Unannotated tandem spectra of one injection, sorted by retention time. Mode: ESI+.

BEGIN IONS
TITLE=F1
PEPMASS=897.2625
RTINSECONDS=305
468.108 100
469.111 26
430.159 23
442.092 13
424.079 10
466.157 8
486.118 6
893.843 6
470.115 6
413.066 5
894.174 5
261.159 5
295.058 4
897.259 4
233.163 4
467.162 3
894.498 3
443.095 3
END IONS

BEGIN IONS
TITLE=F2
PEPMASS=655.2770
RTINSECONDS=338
655.277 100
596.263 1
END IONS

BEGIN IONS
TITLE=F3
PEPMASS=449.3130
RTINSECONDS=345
241.129 100
449.312 99
170.091 61
197.139 26
153.065 19
224.101 15
126.102 15
242.132 14
180.113 13
109.076 10
405.325 9
171.102 5
168.113 5
238.220 5
406.321 4
124.085 4
END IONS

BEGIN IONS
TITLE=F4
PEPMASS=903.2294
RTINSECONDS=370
903.232 100
610.095 48
611.089 19
474.081 19
609.103 13
475.081 13
612.092 11
608.096 9
472.079 7
767.206 6
476.078 6
456.069 6
629.106 5
END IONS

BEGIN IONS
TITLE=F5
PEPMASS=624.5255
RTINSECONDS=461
622.029 100
540.006 12
323.256 7
558.015 4
477.990 4
475.993 3
393.970 2
413.977 2
END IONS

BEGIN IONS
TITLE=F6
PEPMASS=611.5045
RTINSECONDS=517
611.503 100
353.178 21
327.215 19
326.219 18
329.246 15
135.116 14
133.102 13
325.209 13
159.114 12
593.495 11
173.133 11
161.134 11
235.170 11
441.378 11
328.221 10
187.148 10
349.308 9
145.101 9
END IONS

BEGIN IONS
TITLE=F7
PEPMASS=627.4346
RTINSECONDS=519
325.213 100
624.036 18
326.212 16
627.440 4
END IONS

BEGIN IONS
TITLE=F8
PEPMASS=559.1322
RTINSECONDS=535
559.131 100
301.211 20
302.214 6
357.061 4
227.039 3
END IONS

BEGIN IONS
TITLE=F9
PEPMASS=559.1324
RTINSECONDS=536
559.132 100
227.044 4
225.047 4
301.206 3
301.060 3
END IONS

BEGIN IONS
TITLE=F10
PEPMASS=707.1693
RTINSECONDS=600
707.170 100
200.952 3
END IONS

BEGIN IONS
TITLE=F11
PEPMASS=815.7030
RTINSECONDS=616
184.073 100
185.072 5
815.693 5
END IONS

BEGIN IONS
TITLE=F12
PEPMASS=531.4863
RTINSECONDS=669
531.489 100
90.977 12
226.951 9
158.962 9
200.954 3
END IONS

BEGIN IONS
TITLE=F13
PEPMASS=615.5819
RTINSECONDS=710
615.580 100
226.952 2
END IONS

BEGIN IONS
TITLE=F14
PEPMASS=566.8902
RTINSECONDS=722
264.269 100
226.950 29
282.279 21
158.963 21
265.273 19
252.270 13
90.976 7
311.309 7
310.312 6
548.539 5
END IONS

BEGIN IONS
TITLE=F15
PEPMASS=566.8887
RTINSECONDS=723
264.269 100
226.951 33
158.964 24
265.272 22
252.268 14
282.279 14
90.978 8
310.311 5
565.344 5
283.282 5
549.540 5
END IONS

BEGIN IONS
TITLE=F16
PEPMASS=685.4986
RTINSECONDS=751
617.513 100
618.514 41
619.514 8
158.963 6
90.981 5
END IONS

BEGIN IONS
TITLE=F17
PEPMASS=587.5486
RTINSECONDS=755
587.549 100
585.536 59
END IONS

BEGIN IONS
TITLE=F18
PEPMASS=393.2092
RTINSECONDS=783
393.209 100
90.976 11
158.966 7
226.951 4
END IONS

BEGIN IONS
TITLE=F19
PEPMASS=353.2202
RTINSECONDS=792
230.139 100
148.086 43
124.086 11
231.144 10
149.090 7
189.113 5
END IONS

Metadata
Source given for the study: food metagenome
Mass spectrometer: maXis
Preparation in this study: Ethanol-water (19:1) extraction using FoodOmics protocol; sulfadimethoxine internal standard; C18 reverse-phase UHPLC; Bruker maXis Impact HD, ESI positive, MS and MS/MS.
Sample: extract: ethanol-water (19:1); strain: Empire brand, raised without antibiotics; method: C18 RP-UHPLC, positive ESI, maXis Impact; material: ground meat
Dataset: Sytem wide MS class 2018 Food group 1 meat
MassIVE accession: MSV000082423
